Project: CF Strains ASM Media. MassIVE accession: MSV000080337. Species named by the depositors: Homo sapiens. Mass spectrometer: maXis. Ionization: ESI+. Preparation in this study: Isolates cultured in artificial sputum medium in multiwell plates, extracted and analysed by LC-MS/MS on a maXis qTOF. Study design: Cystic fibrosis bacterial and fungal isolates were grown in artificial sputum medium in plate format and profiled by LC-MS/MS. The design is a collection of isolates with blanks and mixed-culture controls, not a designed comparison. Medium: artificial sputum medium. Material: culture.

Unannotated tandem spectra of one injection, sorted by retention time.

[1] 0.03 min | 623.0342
mass;I(rel)
289.947;20
291.940;17
331.956;19
393.971;25
413.978;16
415.971;19
416.959;15
455.990;25
475.992;21
477.986;50
540.008;94
541.013;21
558.015;28
623.035;100

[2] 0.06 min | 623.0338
mass;I(rel)
248.982;11
331.956;10
353.958;11
354.950;9
393.973;22
415.980;12
416.958;10
455.989;17
475.996;15
477.989;30
540.007;68
541.013;10
558.016;21
623.033;100

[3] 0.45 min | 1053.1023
mass;I(rel)
132.102;20
204.062;11
220.037;11
242.017;5
691.123;7
903.552;8
922.006;100
923.020;12

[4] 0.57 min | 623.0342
mass;I(rel)
292.923;12
331.955;23
332.936;14
351.964;13
393.972;29
411.994;13
413.973;26
455.986;35
476.001;15
477.988;27
540.010;100
558.010;32
602.014;13
623.032;99

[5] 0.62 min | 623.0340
mass;I(rel)
311.947;11
330.957;10
349.968;15
351.963;16
393.969;18
413.978;13
415.970;13
455.986;19
476.001;17
477.995;53
493.994;11
540.009;74
558.015;38
623.032;100

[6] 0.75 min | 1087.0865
mass;I(rel)
120.079;19
166.091;16
204.045;5
621.057;8
922.007;100
923.008;25

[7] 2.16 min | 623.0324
mass;I(rel)
245.938;16
268.989;18
311.952;13
331.953;25
349.964;15
413.978;26
415.974;25
457.982;15
475.987;17
477.990;40
540.008;80
541.023;21
558.013;34
623.034;100

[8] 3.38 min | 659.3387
mass;I(rel)
58.996;16
145.047;15
173.118;19
187.091;17
219.216;16
229.141;16
229.165;16
245.116;100
415.238;33
420.172;15
473.236;18
489.241;32
583.075;16
657.340;16

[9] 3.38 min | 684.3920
mass;I(rel)
143.100;16
147.077;16
185.167;23
215.139;16
230.113;100
243.137;55
246.143;16
250.125;17
329.181;18
334.139;16
356.216;71
357.219;26
427.291;17
455.289;33

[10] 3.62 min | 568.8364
mass;I(rel)
87.099;13
129.105;18
143.121;13
177.945;11
197.159;10
198.124;14
207.029;13
226.121;11
230.114;100
230.151;12
293.175;11
364.053;13
468.241;14
500.383;11

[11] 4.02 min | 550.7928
mass;I(rel)
136.075;25
143.117;17
155.077;22
211.148;16
213.090;17
230.114;100
245.135;17
252.141;25
255.146;16
257.084;16
337.229;22
368.245;16
421.179;18
450.874;16

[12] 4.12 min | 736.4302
mass;I(rel)
180.070;14
197.103;13
213.121;30
239.157;12
338.678;13
421.918;12
488.756;12
512.987;12
533.714;12
534.224;12
643.080;14
644.013;100
647.210;13
718.341;12

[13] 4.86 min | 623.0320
mass;I(rel)
125.993;14
289.942;16
332.945;18
413.991;16
415.973;28
455.986;20
457.980;15
475.998;18
477.987;48
478.967;13
540.006;87
541.009;32
558.017;54
623.030;100

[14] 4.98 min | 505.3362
mass;I(rel)
90.063;11
110.072;12
123.124;17
136.074;11
151.126;12
162.077;11
185.903;11
258.952;14
293.209;10
340.089;13
358.815;17
391.059;10
454.299;11
505.335;100

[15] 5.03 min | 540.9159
mass;I(rel)
153.006;24
202.957;19
209.061;20
210.069;47
352.949;74
353.952;27
354.947;100
379.034;68
380.037;33
381.033;78
381.074;32
382.035;24
538.912;17
540.913;62

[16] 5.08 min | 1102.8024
mass;I(rel)
479.249;8
538.919;8
540.915;22
541.917;14
542.916;30
543.918;9
544.911;9
560.897;52
561.905;18
562.898;100
563.236;9
563.897;33
564.895;57
564.978;14

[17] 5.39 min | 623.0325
mass;I(rel)
110.983;11
290.925;12
331.956;16
353.962;13
393.968;19
416.945;13
455.983;21
458.000;10
475.993;27
477.989;32
540.008;55
558.019;32
620.064;10
623.033;100

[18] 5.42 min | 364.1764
mass;I(rel)
85.878;11
128.980;12
159.119;14
164.924;13
169.072;12
186.912;12
205.952;12
217.159;38
228.119;14
228.958;12
233.192;100
234.193;14
275.084;14
304.161;11

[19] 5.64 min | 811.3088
mass;I(rel)
185.077;5
207.098;5
215.127;6
233.182;5
273.185;6
346.079;6
409.161;15
425.138;100
426.141;31
427.144;14
429.135;5
443.225;5
472.256;7
605.776;5

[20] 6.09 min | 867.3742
mass;I(rel)
175.135;4
266.170;3
339.059;4
437.191;20
437.240;4
438.193;6
438.255;5
439.197;4
453.169;100
454.171;33
455.167;8
455.262;3
456.251;3
509.450;4

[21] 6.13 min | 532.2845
mass;I(rel)
119.085;14
129.064;7
133.063;7
177.098;9
214.177;9
243.868;9
251.120;9
264.130;8
299.127;8
432.815;9
437.194;100
438.200;68
439.199;38
439.263;9

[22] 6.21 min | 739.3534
mass;I(rel)
143.086;10
181.029;10
278.146;8
353.762;8
359.735;10
361.237;8
379.763;8
424.065;8
425.240;8
437.195;100
438.193;24
438.255;9
644.002;12
737.503;46

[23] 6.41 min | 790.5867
mass;I(rel)
117.092;100
118.097;13
169.044;13
175.133;44
176.131;13
184.075;24
196.930;14
200.900;15
218.933;13
233.176;27
234.179;12
371.188;13
404.187;13
409.311;13

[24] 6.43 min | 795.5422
mass;I(rel)
118.099;9
177.140;10
187.035;9
271.014;9
327.710;9
339.111;9
416.213;9
452.158;11
605.595;10
618.288;10
629.987;9
640.996;10
657.574;11
795.544;100

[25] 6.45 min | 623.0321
mass;I(rel)
123.120;13
289.944;19
393.976;43
395.974;14
413.973;14
415.972;36
455.996;20
457.983;13
475.992;35
477.991;38
520.013;15
540.010;85
558.014;33
623.033;100

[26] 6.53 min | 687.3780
mass;I(rel)
104.109;8
135.127;9
200.095;8
301.180;9
317.144;12
323.158;14
324.161;11
326.204;8
337.166;8
353.167;29
409.190;100
410.192;16
413.270;18
422.261;12

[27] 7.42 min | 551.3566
mass;I(rel)
116.073;12
127.033;12
184.075;28
196.130;13
198.977;13
233.082;16
235.748;11
243.124;12
271.077;18
284.900;11
397.173;13
433.780;12
489.342;13
551.359;100

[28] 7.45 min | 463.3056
mass;I(rel)
98.099;12
109.103;12
114.094;11
123.078;12
123.120;14
247.198;11
267.170;9
292.155;9
299.145;9
353.272;9
359.769;11
376.164;10
406.280;9
463.303;100

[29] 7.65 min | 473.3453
mass;I(rel)
95.085;11
137.061;10
190.160;9
193.052;9
211.061;9
220.992;8
224.117;12
281.138;10
298.262;11
320.994;9
394.393;12
401.363;8
435.143;9
473.346;100

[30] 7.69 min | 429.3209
mass;I(rel)
151.006;7
163.073;7
210.091;7
217.117;8
276.940;8
295.129;8
324.331;8
327.128;7
332.152;7
344.975;7
355.203;7
365.319;8
410.303;14
429.323;100
